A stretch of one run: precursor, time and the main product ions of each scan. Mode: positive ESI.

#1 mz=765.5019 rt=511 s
87.049: 11 / 99.087: 28 / 103.044: 23 /
115.081: 26 / 117.096: 75 / 133.090: 12 /
157.108: 24 / 157.125: 20 / 158.131: 11 /
165.086: 10 / 175.137: 55 / 186.130: 40 /
215.150: 11 / 233.179: 44 / 249.141: 10 /
255.160: 11 / 273.196: 11 / 313.201: 17 /
331.214: 24 / 347.170: 12 / 389.253: 30 /
405.208: 24 / 447.298: 34 / 463.252: 37 /
505.336: 21 / 521.294: 21 / 563.378: 17 /
579.334: 30 / 621.419: 11 / 637.380: 30 /
695.416: 39 / 696.423: 14 / 753.457: 38 /
754.461: 14 / 763.527: 10 / 765.501: 999

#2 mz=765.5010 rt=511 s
87.050: 15 / 99.085: 23 / 103.044: 25 /
108.092: 11 / 115.081: 21 / 117.097: 75 /
157.108: 29 / 157.127: 28 / 165.088: 11 /
175.138: 60 / 186.129: 23 / 215.148: 17 /
215.169: 11 / 233.180: 32 / 255.160: 15 /
313.200: 22 / 331.208: 13 / 347.171: 22 /
371.245: 11 / 389.255: 32 / 405.212: 21 /
445.276: 11 / 447.293: 44 / 448.296: 17 /
463.252: 23 / 505.339: 30 / 521.297: 23 /
579.342: 24 / 621.415: 12 / 637.383: 33 /
695.424: 38 / 696.419: 19 / 736.501: 12 /
753.462: 42 / 754.467: 22 / 765.501: 999

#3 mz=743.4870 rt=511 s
87.052: 12 / 99.085: 19 / 103.044: 21 /
115.082: 14 / 117.096: 63 / 147.069: 19 /
157.108: 19 / 157.128: 23 / 175.137: 54 /
186.129: 38 / 205.112: 13 / 215.150: 25 /
233.178: 31 / 291.217: 10 / 313.202: 25 /
331.214: 13 / 361.189: 13 / 371.242: 11 /
389.253: 39 / 419.227: 26 / 429.288: 11 /
447.295: 39 / 477.270: 31 / 505.337: 29 /
535.307: 29 / 563.376: 24 / 593.354: 25 /
594.360: 11 / 651.397: 28 / 652.402: 13 /
679.460: 11 / 709.433: 30 / 710.437: 17 /
714.485: 10 / 737.494: 10 / 743.488: 999

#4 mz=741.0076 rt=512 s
87.052: 229 / 99.086: 482 / 103.043: 243 /
108.090: 245 / 115.081: 275 / 117.096: 999 /
157.109: 447 / 157.126: 589 / 175.138: 875 /
176.143: 151 / 186.128: 431 / 205.109: 178 /
215.151: 205 / 233.179: 539 / 313.204: 214 /
331.211: 298 / 361.187: 280 / 371.246: 216 /
389.251: 559 / 409.269: 186 / 419.228: 283 /
438.292: 147 / 447.297: 460 / 477.268: 419 /
496.332: 205 / 505.337: 436 / 535.309: 384 /
563.377: 280 / 593.354: 384 / 621.420: 192 /
651.391: 288 / 679.461: 176 / 709.436: 303 /
710.436: 191 / 714.480: 164 / 737.497: 303

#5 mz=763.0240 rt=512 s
87.050: 159 / 99.085: 208 / 103.045: 320 /
115.081: 353 / 117.096: 999 / 131.077: 152 /
157.107: 359 / 157.127: 294 / 163.100: 123 /
165.087: 116 / 175.137: 730 / 176.142: 130 /
186.127: 373 / 215.150: 218 / 233.179: 548 /
313.202: 263 / 331.213: 284 / 347.170: 137 /
371.247: 142 / 389.254: 400 / 405.213: 145 /
447.292: 323 / 463.256: 140 / 505.335: 223 /
521.295: 314 / 563.378: 185 / 579.336: 202 /
637.373: 252 / 695.418: 336 / 696.434: 130 /
753.457: 279 / 754.472: 125 / 759.015: 242 /
759.516: 752 / 760.017: 270 / 760.522: 220

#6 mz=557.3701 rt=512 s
73.052: 61 / 117.097: 82 / 223.069: 639 /
224.069: 151 / 225.046: 310 / 226.049: 149 /
227.046: 74 / 233.181: 76 / 267.002: 66 /
268.002: 66 / 281.055: 68 / 285.013: 410 /
286.014: 159 / 287.007: 127 / 299.064: 596 /
300.063: 234 / 301.064: 114 / 313.199: 64 /
331.208: 58 / 349.186: 61 / 355.074: 474 /
356.071: 246 / 357.074: 183 / 371.103: 73 /
371.238: 65 / 372.102: 61 / 373.095: 61 /
389.235: 66 / 389.256: 94 / 407.228: 70 /
447.297: 138 / 505.336: 103 / 554.367: 59 /
557.366: 999

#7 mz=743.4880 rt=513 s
87.050: 17 / 99.085: 20 / 103.044: 24 /
115.081: 16 / 117.097: 70 / 118.101: 13 /
147.070: 18 / 157.107: 20 / 157.126: 24 /
175.137: 49 / 186.129: 34 / 205.110: 11 /
215.148: 13 / 233.179: 33 / 313.202: 17 /
331.213: 15 / 361.188: 25 / 371.243: 14 /
389.255: 36 / 419.229: 19 / 447.294: 33 /
448.299: 13 / 477.269: 26 / 487.323: 12 /
505.336: 33 / 535.314: 20 / 563.376: 19 /
593.351: 29 / 621.420: 18 / 651.392: 34 /
652.403: 11 / 709.435: 34 / 710.443: 13 /
714.475: 14 / 737.498: 14 / 743.487: 999

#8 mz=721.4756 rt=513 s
99.086: 19 / 101.102: 8 / 103.044: 22 /
108.092: 8 / 115.081: 9 / 117.097: 62 /
157.110: 24 / 157.127: 17 / 161.085: 18 /
175.137: 44 / 179.104: 10 / 186.128: 23 /
233.178: 17 / 255.157: 9 / 313.204: 16 /
331.214: 18 / 371.238: 11 / 375.201: 19 /
389.251: 30 / 390.253: 8 / 433.241: 26 /
434.243: 9 / 447.296: 29 / 491.284: 25 /
505.334: 16 / 549.326: 23 / 563.377: 10 /
607.366: 17 / 608.371: 11 / 621.415: 16 /
665.414: 24 / 666.413: 19 / 692.469: 10 /
718.481: 10 / 719.474: 8 / 721.474: 999

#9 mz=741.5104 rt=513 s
87.049: 197 / 99.087: 268 / 103.045: 471 /
108.092: 213 / 115.082: 230 / 117.096: 843 /
133.090: 262 / 147.070: 268 / 157.108: 248 /
157.127: 326 / 175.137: 999 / 186.128: 424 /
205.112: 266 / 215.152: 189 / 233.178: 535 /
244.171: 233 / 313.203: 207 / 331.209: 244 /
361.187: 286 / 371.248: 205 / 389.255: 536 /
409.267: 182 / 419.231: 363 / 447.294: 658 /
467.313: 194 / 477.272: 290 / 496.329: 210 /
505.336: 422 / 525.355: 166 / 535.307: 282 /
563.382: 341 / 593.354: 442 / 651.388: 330 /
709.432: 415 / 710.430: 183 / 737.495: 197

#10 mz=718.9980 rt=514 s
81.037: 154 / 87.050: 212 / 99.087: 166 /
103.044: 611 / 108.091: 340 / 115.079: 290 /
117.097: 944 / 118.100: 166 / 157.110: 402 /
157.125: 404 / 161.085: 246 / 175.138: 999 /
176.141: 247 / 186.128: 581 / 215.151: 269 /
233.178: 608 / 234.182: 162 / 313.200: 360 /
317.162: 157 / 331.209: 187 / 371.246: 293 /
375.197: 386 / 389.251: 408 / 433.241: 365 /
434.249: 248 / 447.294: 644 / 448.301: 207 /
491.284: 511 / 505.339: 343 / 549.322: 454 /
563.377: 297 / 607.371: 462 / 665.412: 450 /
666.390: 163 / 692.982: 208 / 715.477: 224

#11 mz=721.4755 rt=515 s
81.036: 8 / 99.085: 16 / 103.043: 24 /
115.081: 20 / 117.096: 54 / 133.091: 8 /
157.109: 19 / 157.129: 17 / 161.086: 11 /
175.137: 50 / 176.139: 7 / 179.106: 8 /
186.129: 32 / 215.150: 15 / 233.179: 29 /
313.203: 19 / 331.214: 13 / 371.242: 12 /
375.202: 23 / 389.255: 27 / 390.264: 9 /
433.241: 28 / 434.244: 8 / 447.296: 25 /
491.283: 28 / 505.341: 17 / 549.323: 32 /
563.380: 18 / 607.367: 23 / 608.381: 9 /
621.418: 13 / 665.411: 29 / 666.406: 8 /
692.468: 11 / 692.971: 8 / 721.474: 999

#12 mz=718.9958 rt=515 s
99.086: 353 / 103.045: 305 / 108.091: 248 /
115.081: 234 / 117.095: 999 / 157.109: 199 /
157.125: 217 / 161.084: 167 / 175.138: 678 /
179.102: 287 / 186.130: 398 / 215.157: 126 /
233.179: 393 / 291.219: 133 / 317.158: 114 /
331.210: 214 / 371.243: 129 / 375.204: 299 /
389.251: 430 / 433.245: 302 / 434.249: 132 /
447.297: 300 / 491.286: 226 / 492.291: 107 /
505.331: 166 / 506.340: 146 / 549.326: 333 /
550.324: 107 / 563.382: 115 / 607.368: 298 /
609.376: 130 / 621.426: 115 / 665.408: 259 /
692.485: 120 / 715.485: 278 / 715.987: 189

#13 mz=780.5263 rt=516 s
81.037: 16 / 87.050: 19 / 99.085: 25 /
115.081: 41 / 117.097: 92 / 131.078: 14 /
133.091: 18 / 151.091: 32 / 157.109: 30 /
157.124: 30 / 175.139: 58 / 186.128: 27 /
215.145: 17 / 233.178: 35 / 313.197: 22 /
319.172: 18 / 371.244: 17 / 377.216: 31 /
389.251: 41 / 431.281: 17 / 435.253: 23 /
447.295: 36 / 487.322: 19 / 493.305: 39 /
505.337: 22 / 551.344: 23 / 563.381: 22 /
609.387: 29 / 621.417: 16 / 667.425: 43 /
725.464: 30 / 726.466: 15 / 776.995: 16 /
777.490: 17 / 778.872: 26 / 780.523: 999

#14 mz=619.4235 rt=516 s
87.050: 324 / 89.065: 346 / 99.086: 567 /
108.091: 234 / 115.082: 479 / 117.096: 999 /
133.091: 423 / 137.113: 281 / 157.125: 320 /
175.137: 930 / 177.115: 466 / 233.176: 496 /
331.212: 294 / 389.253: 735 / 437.238: 320 /
447.298: 806 / 481.263: 483 / 484.301: 241 /
491.324: 234 / 505.336: 662 / 513.822: 395 /
539.302: 271 / 540.003: 299 / 563.380: 458 /
597.349: 541 / 600.382: 329 / 617.398: 292

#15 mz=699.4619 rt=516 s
87.050: 12 / 89.064: 12 / 99.087: 16 /
115.079: 34 / 117.059: 25 / 117.096: 54 /
133.090: 19 / 157.127: 27 / 175.105: 17 /
175.137: 69 / 176.142: 12 / 177.116: 12 /
186.127: 35 / 233.178: 33 / 255.159: 12 /
313.199: 21 / 319.177: 15 / 331.215: 12 /
389.218: 29 / 389.250: 35 / 429.282: 13 /
447.291: 33 / 487.323: 16 / 505.296: 15 /
506.309: 19 / 563.355: 26 / 621.375: 25 /
622.380: 13 / 639.435: 11 / 670.457: 30 /
670.955: 31 / 679.424: 21 / 695.969: 13 /
699.461: 999

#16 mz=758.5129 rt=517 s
87.050: 25 / 99.085: 35 / 108.093: 17 /
115.080: 37 / 117.097: 90 / 118.099: 15 /
131.072: 15 / 157.109: 47 / 157.125: 42 /
175.138: 66 / 177.118: 25 / 186.128: 25 /
215.149: 26 / 233.179: 35 / 244.167: 21 /
291.216: 18 / 313.202: 22 / 333.190: 24 /
371.241: 19 / 389.251: 25 / 391.230: 28 /
447.293: 70 / 449.279: 29 / 505.335: 36 /
507.317: 36 / 563.377: 17 / 565.356: 33 /
566.362: 15 / 621.420: 20 / 623.400: 50 /
681.437: 41 / 695.418: 15 / 739.481: 23 /
754.980: 46 / 755.482: 34 / 758.510: 999

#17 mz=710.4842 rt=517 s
87.049: 275 / 99.087: 447 / 103.044: 236 /
115.080: 181 / 117.097: 999 / 131.078: 171 /
133.090: 413 / 144.086: 124 / 161.087: 306 /
166.096: 162 / 175.137: 606 / 177.120: 188 /
233.179: 407 / 291.215: 159 / 299.148: 171 /
361.218: 162 / 375.203: 182 / 389.254: 148 /
397.234: 132 / 433.241: 262 / 477.292: 130 /
491.283: 182 / 505.338: 151 / 549.326: 205 /
565.361: 145 / 593.400: 201 / 607.366: 310 /
653.407: 149 / 665.401: 125 / 706.951: 248 /
707.457: 484 / 707.978: 448 / 708.443: 508

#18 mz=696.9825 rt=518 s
87.049: 250 / 89.066: 214 / 99.086: 331 /
115.080: 331 / 117.061: 335 / 117.096: 999 /
133.091: 236 / 137.111: 163 / 157.108: 330 /
157.128: 297 / 175.100: 179 / 175.137: 731 /
177.115: 259 / 186.128: 323 / 233.179: 353 /
255.163: 230 / 291.219: 198 / 313.199: 155 /
331.215: 167 / 371.242: 149 / 389.217: 328 /
389.251: 435 / 447.257: 331 / 447.289: 350 /
505.306: 439 / 507.311: 157 / 563.342: 430 /
621.381: 295 / 639.424: 158 / 670.455: 305 /
670.964: 251 / 679.425: 388 / 680.437: 182 /
693.477: 260

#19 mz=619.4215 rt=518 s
87.050: 364 / 89.065: 479 / 99.086: 265 /
115.080: 336 / 117.095: 814 / 133.090: 528 /
144.083: 487 / 157.111: 429 / 175.138: 671 /
177.118: 245 / 233.178: 276 / 321.241: 286 /
329.190: 356 / 331.214: 333 / 371.245: 437 /
389.252: 999 / 445.277: 281 / 447.294: 744 /
481.268: 648 / 484.799: 273 / 505.342: 317 /
506.340: 393 / 513.818: 265 / 539.299: 440 /
540.009: 377 / 563.366: 302 / 597.348: 523 /
600.385: 268 / 607.420: 263 / 616.375: 284

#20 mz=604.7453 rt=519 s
87.052: 251 / 115.082: 193 / 117.096: 999 /
133.091: 315 / 157.127: 261 / 166.093: 350 /
175.137: 623 / 177.118: 436 / 233.178: 440 /
313.204: 367 / 331.214: 214 / 371.243: 355 /
375.219: 266 / 389.254: 929 / 390.257: 313 /
433.260: 261 / 433.760: 211 / 437.234: 375 /
445.289: 217 / 447.296: 764 / 462.287: 255 /
491.315: 269 / 495.276: 289 / 503.327: 235 /
505.339: 592 / 521.328: 212 / 549.348: 427 /
553.320: 420 / 563.372: 279

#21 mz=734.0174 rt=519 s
87.050: 254 / 99.086: 140 / 108.088: 127 /
115.082: 424 / 117.096: 999 / 131.075: 280 /
133.091: 246 / 137.113: 180 / 157.109: 237 /
157.130: 217 / 175.137: 980 / 176.143: 139 /
186.129: 207 / 215.156: 147 / 233.179: 515 /
255.161: 159 / 291.222: 180 / 306.283: 204 /
313.206: 166 / 331.219: 217 / 347.202: 135 /
389.253: 482 / 405.251: 163 / 447.293: 458 /
463.289: 289 / 467.310: 181 / 505.341: 338 /
521.336: 251 / 563.374: 285 / 621.416: 190 /
637.414: 267 / 679.461: 130 / 695.463: 257 /
699.456: 127 / 699.966: 137 / 732.467: 617

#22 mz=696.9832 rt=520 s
81.037: 141 / 87.050: 300 / 99.086: 303 /
108.090: 162 / 117.060: 299 / 117.096: 999 /
133.092: 174 / 157.108: 284 / 157.123: 217 /
175.103: 151 / 175.137: 673 / 176.141: 139 /
177.116: 127 / 186.112: 140 / 186.130: 264 /
233.177: 455 / 234.180: 131 / 291.218: 203 /
313.199: 215 / 331.208: 230 / 389.221: 577 /
389.253: 622 / 429.286: 156 / 447.261: 623 /
505.309: 445 / 506.338: 133 / 563.343: 507 /
621.382: 439 / 622.408: 164 / 670.459: 451 /
670.957: 415 / 671.457: 196 / 679.427: 322 /
680.430: 135 / 693.466: 321 / 693.973: 164

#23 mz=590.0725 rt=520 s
87.051: 385 / 117.097: 999 / 133.091: 362 /
144.081: 280 / 157.123: 216 / 175.139: 559 /
177.115: 179 / 233.177: 242 / 313.202: 274 /
331.212: 424 / 371.243: 240 / 382.228: 199 /
389.253: 634 / 390.256: 286 / 393.210: 450 /
440.270: 211 / 447.295: 850 / 448.288: 178 /
451.257: 347 / 469.290: 217 / 498.318: 184 /
505.336: 500 / 509.294: 414 / 556.356: 237 /
556.844: 193 / 563.373: 410 / 567.341: 321

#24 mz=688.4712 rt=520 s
87.049: 275 / 99.087: 196 / 108.089: 149 /
115.081: 209 / 117.061: 377 / 117.096: 999 /
133.092: 153 / 157.123: 257 / 175.099: 162 /
175.137: 528 / 233.183: 231 / 331.222: 180 /
355.264: 136 / 357.279: 177 / 389.219: 251 /
389.253: 405 / 447.259: 733 / 505.302: 610 /
561.339: 135 / 563.341: 474 / 564.342: 132 /
621.378: 340 / 622.384: 139 / 669.443: 189 /
669.770: 298 / 670.103: 161 / 679.426: 352 /
680.431: 123 / 684.443: 186 / 684.785: 555 /
685.116: 514 / 685.220: 153 / 685.451: 765 /
685.790: 193 / 685.967: 188 / 686.460: 232

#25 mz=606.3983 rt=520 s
89.066: 35 / 117.095: 69 / 133.091: 30 /
166.095: 34 / 175.140: 41 / 177.117: 59 /
233.177: 38 / 255.163: 34 / 331.212: 32 /
346.700: 29 / 375.217: 33 / 389.256: 113 /
404.242: 37 / 404.743: 29 / 429.285: 32 /
433.269: 33 / 437.240: 42 / 447.299: 80 /
461.277: 31 / 462.281: 54 / 491.301: 52 /
495.278: 43 / 505.334: 64 / 520.320: 34 /
553.321: 80 / 563.377: 77 / 603.418: 67 /
604.367: 27 / 606.396: 999

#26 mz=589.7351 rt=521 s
81.037: 234 / 99.086: 253 / 115.081: 218 /
117.097: 608 / 133.090: 386 / 157.108: 342 /
157.127: 330 / 166.096: 200 / 175.138: 489 /
233.179: 269 / 313.200: 383 / 331.210: 226 /
371.246: 256 / 389.254: 785 / 393.210: 669 /
447.297: 999 / 448.299: 225 / 451.257: 292 /
469.286: 171 / 498.301: 232 / 505.333: 507 /
506.335: 253 / 509.301: 358 / 556.353: 220 /
563.382: 539 / 567.331: 473 / 586.376: 386

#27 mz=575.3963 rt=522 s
99.086: 240 / 115.082: 298 / 117.097: 853 /
133.091: 358 / 144.080: 156 / 157.128: 247 /
175.138: 769 / 233.179: 240 / 313.200: 341 /
314.213: 171 / 331.209: 467 / 349.187: 350 /
371.246: 391 / 389.249: 668 / 407.230: 295 /
418.258: 202 / 429.288: 192 / 447.291: 999 /
448.294: 311 / 465.266: 186 / 505.333: 598 /
523.316: 363 / 545.370: 152 / 563.375: 437 /
573.378: 222

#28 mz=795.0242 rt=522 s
87.051: 16 / 99.085: 37 / 103.044: 39 /
108.092: 18 / 115.082: 21 / 117.096: 74 /
157.109: 30 / 157.126: 36 / 165.086: 16 /
175.137: 54 / 186.130: 49 / 215.150: 17 /
233.180: 30 / 313.202: 23 / 347.167: 17 /
371.253: 17 / 389.255: 46 / 405.216: 27 /
447.294: 52 / 448.300: 18 / 463.254: 35 /
505.336: 20 / 521.295: 31 / 563.379: 27 /
579.334: 28 / 621.417: 19 / 637.375: 38 /
638.378: 15 / 695.418: 39 / 696.425: 16 /
753.463: 44 / 791.512: 26 / 791.847: 21 /
792.175: 21 / 792.528: 17 / 795.024: 999

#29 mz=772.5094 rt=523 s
81.036: 11 / 99.086: 23 / 103.045: 28 /
108.091: 13 / 115.081: 18 / 117.096: 54 /
147.070: 15 / 157.110: 27 / 157.125: 31 /
172.093: 12 / 175.137: 42 / 186.128: 29 /
205.112: 17 / 215.149: 15 / 233.178: 39 /
291.221: 10 / 313.204: 13 / 331.216: 16 /
361.189: 26 / 371.246: 14 / 389.254: 36 /
419.227: 32 / 447.295: 30 / 477.274: 20 /
505.334: 21 / 535.314: 27 / 563.377: 18 /
593.350: 25 / 594.356: 11 / 621.416: 14 /
651.392: 33 / 709.435: 33 / 710.444: 13 /
767.475: 31 / 768.481: 14 / 772.508: 999

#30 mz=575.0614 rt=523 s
81.036: 264 / 115.080: 204 / 117.096: 745 /
133.092: 577 / 175.141: 487 / 177.115: 241 /
186.130: 296 / 233.181: 405 / 313.200: 615 /
331.214: 648 / 349.185: 348 / 361.212: 214 /
371.241: 239 / 389.252: 999 / 390.256: 277 /
407.225: 344 / 429.281: 210 / 447.293: 917 /
448.293: 229 / 465.264: 304 / 476.305: 346 /
505.334: 925 / 506.327: 231 / 523.311: 460 /
563.381: 644 / 572.027: 260 / 573.433: 390

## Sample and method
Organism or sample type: Mus musculus
MS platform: impact
Run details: infection phase: post; extract: 50% methanol; material: feces; time: day 64 post-infection; health: Chagas disease (infected); method: LC-MS C18 positive ESI, maXis Impact; latitude and longitude as deposited: 32.84 N, 117.26 W; treatment: Trypanosoma cruzi infection (CL+Luc)
Keywords: Chagas, fecal, Trypanosoma cruzi
